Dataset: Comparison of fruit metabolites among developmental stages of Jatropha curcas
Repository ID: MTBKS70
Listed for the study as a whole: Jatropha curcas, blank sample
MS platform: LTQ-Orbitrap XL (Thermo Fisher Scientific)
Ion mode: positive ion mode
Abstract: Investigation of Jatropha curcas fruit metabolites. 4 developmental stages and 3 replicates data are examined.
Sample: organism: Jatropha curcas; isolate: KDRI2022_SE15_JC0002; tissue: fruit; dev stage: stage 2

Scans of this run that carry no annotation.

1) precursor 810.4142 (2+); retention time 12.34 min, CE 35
MINOR, 0-5% at m/z 308.270; 456.223; 538.321; 671.491; 723.561; 780.404; 801.387; 1067.464; 1358.468.
INTERMEDIATE, 5-30% at m/z 666.101; 666.905; 681.527; 722.594; 728.086; 787.849; 788.629; 793.237; 793.988; 802.083; 994.365; 995.382; 1065.432; 1066.453; 1165.459; 1166.582; 1221.516; 1222.585.
DOMINANT, 30-100% at m/z 679.831; 680.471; 736.358; 737.118; 1164.409.

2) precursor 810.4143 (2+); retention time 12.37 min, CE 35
MINOR, 0-5% at m/z 308.365; 456.327; 538.260; 723.416; 995.395; 1067.449; 1223.520.
INTERMEDIATE, 5-30% at m/z 665.788; 666.472; 681.013; 722.587; 728.221; 737.967; 787.806; 788.502; 793.165; 793.967; 801.744; 994.367; 1065.471; 1066.477; 1164.476; 1165.438; 1166.547; 1221.541; 1222.519.
DOMINANT, 30-100% at m/z 680.079; 736.365; 737.073.

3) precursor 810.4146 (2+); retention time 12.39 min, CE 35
MINOR, 0-5% at m/z 666.983; 681.463; 727.719; 789.067; 794.068; 994.375; 1066.417; 1166.549; 1222.566.
INTERMEDIATE, 5-30% at m/z 666.030; 679.854; 680.558; 722.619; 737.576; 788.046; 793.175; 801.991; 1065.500; 1164.442; 1165.483; 1221.508.
DOMINANT, 30-100% at m/z 736.606.

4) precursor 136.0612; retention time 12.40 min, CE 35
MINOR, 0-5% at m/z 93.070.
INTERMEDIATE, 5-30% at m/z 116.964; 118.945.
DOMINANT, 30-100% at m/z 106.950.

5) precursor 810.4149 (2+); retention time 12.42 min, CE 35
MINOR, 0-5% at m/z 308.155; 439.145; 456.291; 728.137; 794.088; 802.677; 995.366; 1223.617.
INTERMEDIATE, 5-30% at m/z 666.058; 666.992; 681.159; 722.331; 722.979; 723.669; 787.861; 788.623; 793.167; 801.778; 994.397; 1065.414; 1066.507; 1165.483; 1166.499; 1221.507; 1222.481.
DOMINANT, 30-100% at m/z 680.054; 736.386; 737.118; 1164.449.

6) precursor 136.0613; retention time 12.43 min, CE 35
MINOR, 0-5% at m/z 68.012; 69.033.
INTERMEDIATE, 5-30% at m/z 79.058; 88.046; 90.074; 91.059; 94.114; 95.975; 105.118; 122.839; 123.922.
DOMINANT, 30-100% at m/z 107.016; 108.123; 115.092; 118.046; 119.070.

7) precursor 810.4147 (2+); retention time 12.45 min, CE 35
MINOR, 0-5% at m/z 727.697; 994.490; 1066.543; 1166.540.
INTERMEDIATE, 5-30% at m/z 666.168; 722.348; 723.180; 737.563; 787.896; 788.596; 793.672; 801.853; 1065.459; 1164.447; 1165.512; 1221.509; 1222.551.
DOMINANT, 30-100% at m/z 679.893; 680.643; 736.599.

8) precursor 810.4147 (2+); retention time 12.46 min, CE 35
MINOR, 0-5% at m/z 308.291; 456.127; 728.262; 995.545.
INTERMEDIATE, 5-30% at m/z 665.871; 666.498; 681.054; 722.944; 737.487; 788.232; 788.896; 793.668; 803.095; 994.439; 1065.465; 1066.373; 1164.472; 1165.515; 1166.478; 1221.511; 1222.516.
DOMINANT, 30-100% at m/z 680.155; 736.703; 802.154.

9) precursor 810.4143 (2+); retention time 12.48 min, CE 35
MINOR, 0-5% at m/z 456.138; 538.250; 727.651; 728.533; 1066.530.
INTERMEDIATE, 5-30% at m/z 308.250; 665.853; 666.485; 681.073; 722.585; 723.610; 787.816; 788.563; 792.968; 794.033; 801.883; 994.482; 1065.435; 1165.525; 1166.540; 1221.512; 1222.538.
DOMINANT, 30-100% at m/z 680.044; 736.325; 737.122; 1164.464.

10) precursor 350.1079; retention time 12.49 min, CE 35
MINOR, 0-5% at m/z 314.951.
INTERMEDIATE, 5-30% at m/z 171.013; 331.780.
DOMINANT, 30-100% at m/z 332.798.

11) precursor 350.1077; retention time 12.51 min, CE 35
MINOR, 0-5% at m/z 180.187; 331.160.
INTERMEDIATE, 5-30% at m/z 171.004; 332.157.
DOMINANT, 30-100% at m/z 332.801.

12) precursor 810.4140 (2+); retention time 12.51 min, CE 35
MINOR, 0-5% at m/z 308.267; 456.174; 667.056; 794.311; 802.521; 995.408; 1223.521.
INTERMEDIATE, 5-30% at m/z 666.118; 722.396; 723.198; 728.076; 737.962; 788.136; 789.152; 793.282; 801.735; 994.427; 1065.408; 1066.455; 1165.494; 1166.477; 1221.535; 1222.588.
DOMINANT, 30-100% at m/z 679.847; 680.673; 736.393; 737.030; 1164.395.

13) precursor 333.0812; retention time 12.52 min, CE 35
INTERMEDIATE, 5-30% at m/z 314.997.
DOMINANT, 30-100% at m/z 171.043.

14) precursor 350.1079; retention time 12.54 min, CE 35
MINOR, 0-5% at m/z 180.024.
INTERMEDIATE, 5-30% at m/z 171.092; 332.117.
DOMINANT, 30-100% at m/z 332.866.

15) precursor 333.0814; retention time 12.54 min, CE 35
INTERMEDIATE, 5-30% at m/z 314.964.
DOMINANT, 30-100% at m/z 171.133.

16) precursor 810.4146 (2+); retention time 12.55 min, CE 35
MINOR, 0-5% at m/z 456.157; 626.252; 671.433; 723.433; 780.404; 995.337; 1166.622.
INTERMEDIATE, 5-30% at m/z 308.270; 665.830; 666.529; 722.606; 727.810; 787.794; 788.496; 793.184; 793.949; 802.461; 994.338; 1065.535; 1066.451; 1165.520; 1221.510; 1222.519.
DOMINANT, 30-100% at m/z 679.867; 680.539; 736.313; 736.976; 801.833; 1164.513.

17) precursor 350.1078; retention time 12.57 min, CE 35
MINOR, 0-5% at m/z 180.143.
INTERMEDIATE, 5-30% at m/z 171.033; 332.214.
DOMINANT, 30-100% at m/z 332.965.

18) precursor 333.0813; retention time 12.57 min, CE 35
INTERMEDIATE, 5-30% at m/z 314.976.
DOMINANT, 30-100% at m/z 171.064.

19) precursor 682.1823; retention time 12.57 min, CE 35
MINOR, 0-5% at m/z 348.890; 666.320.
INTERMEDIATE, 5-30% at m/z 315.119; 332.354; 493.575; 494.656; 663.432; 664.395.
DOMINANT, 30-100% at m/z 332.956; 349.901.

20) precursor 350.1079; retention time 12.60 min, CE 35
MINOR, 0-5% at m/z 180.117.
INTERMEDIATE, 5-30% at m/z 171.063.
DOMINANT, 30-100% at m/z 332.377; 332.999.

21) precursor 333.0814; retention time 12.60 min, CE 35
MINOR, 0-5% at m/z 127.108.
INTERMEDIATE, 5-30% at m/z 314.965.
DOMINANT, 30-100% at m/z 171.176.

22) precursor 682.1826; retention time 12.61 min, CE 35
MINOR, 0-5% at m/z 324.940.
INTERMEDIATE, 5-30% at m/z 315.232; 332.210; 349.240; 493.863; 494.540; 663.462; 664.434.
DOMINANT, 30-100% at m/z 333.005; 350.015.

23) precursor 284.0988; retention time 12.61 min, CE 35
DOMINANT, 30-100% at m/z 152.116.

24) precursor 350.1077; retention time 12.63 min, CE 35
MINOR, 0-5% at m/z 180.149; 314.983.
INTERMEDIATE, 5-30% at m/z 171.075; 332.257.
DOMINANT, 30-100% at m/z 332.876.

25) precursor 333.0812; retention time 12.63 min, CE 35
INTERMEDIATE, 5-30% at m/z 314.971.
DOMINANT, 30-100% at m/z 171.138.

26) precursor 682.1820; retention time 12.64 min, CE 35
MINOR, 0-5% at m/z 325.030.
INTERMEDIATE, 5-30% at m/z 315.115; 332.154; 493.666; 663.626; 664.305.
DOMINANT, 30-100% at m/z 332.882; 350.048.

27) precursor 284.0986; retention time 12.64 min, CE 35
DOMINANT, 30-100% at m/z 152.124.

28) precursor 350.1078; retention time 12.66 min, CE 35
MINOR, 0-5% at m/z 180.124; 314.996.
INTERMEDIATE, 5-30% at m/z 171.179; 332.244.
DOMINANT, 30-100% at m/z 332.862.

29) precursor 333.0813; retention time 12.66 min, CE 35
INTERMEDIATE, 5-30% at m/z 314.951.
DOMINANT, 30-100% at m/z 171.024.

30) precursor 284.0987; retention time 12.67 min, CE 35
DOMINANT, 30-100% at m/z 152.029.

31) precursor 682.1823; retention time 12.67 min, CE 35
MINOR, 0-5% at m/z 325.016; 664.793.
INTERMEDIATE, 5-30% at m/z 315.014; 332.107; 494.036; 494.749; 663.926.
DOMINANT, 30-100% at m/z 332.841; 349.772.

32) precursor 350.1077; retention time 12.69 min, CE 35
MINOR, 0-5% at m/z 180.083.
INTERMEDIATE, 5-30% at m/z 171.111; 332.156.
DOMINANT, 30-100% at m/z 332.867.

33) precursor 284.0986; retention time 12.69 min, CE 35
DOMINANT, 30-100% at m/z 152.073.

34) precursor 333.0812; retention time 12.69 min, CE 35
INTERMEDIATE, 5-30% at m/z 314.986.
DOMINANT, 30-100% at m/z 171.065.

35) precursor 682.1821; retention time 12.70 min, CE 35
MINOR, 0-5% at m/z 331.982.
INTERMEDIATE, 5-30% at m/z 315.061; 349.280; 493.741; 662.930; 664.296.
DOMINANT, 30-100% at m/z 332.911; 349.981.

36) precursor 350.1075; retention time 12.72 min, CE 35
MINOR, 0-5% at m/z 180.161.
INTERMEDIATE, 5-30% at m/z 171.052.
DOMINANT, 30-100% at m/z 332.714.

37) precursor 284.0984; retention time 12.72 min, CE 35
DOMINANT, 30-100% at m/z 152.014.

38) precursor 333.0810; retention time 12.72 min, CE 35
MINOR, 0-5% at m/z 127.054.
INTERMEDIATE, 5-30% at m/z 314.945.
DOMINANT, 30-100% at m/z 171.119.

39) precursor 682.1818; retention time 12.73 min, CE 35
MINOR, 0-5% at m/z 493.654.
INTERMEDIATE, 5-30% at m/z 315.072; 332.100; 349.178; 494.447; 663.635; 664.386.
DOMINANT, 30-100% at m/z 332.934; 349.946.

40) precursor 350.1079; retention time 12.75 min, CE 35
INTERMEDIATE, 5-30% at m/z 171.152; 332.144.
DOMINANT, 30-100% at m/z 332.844.
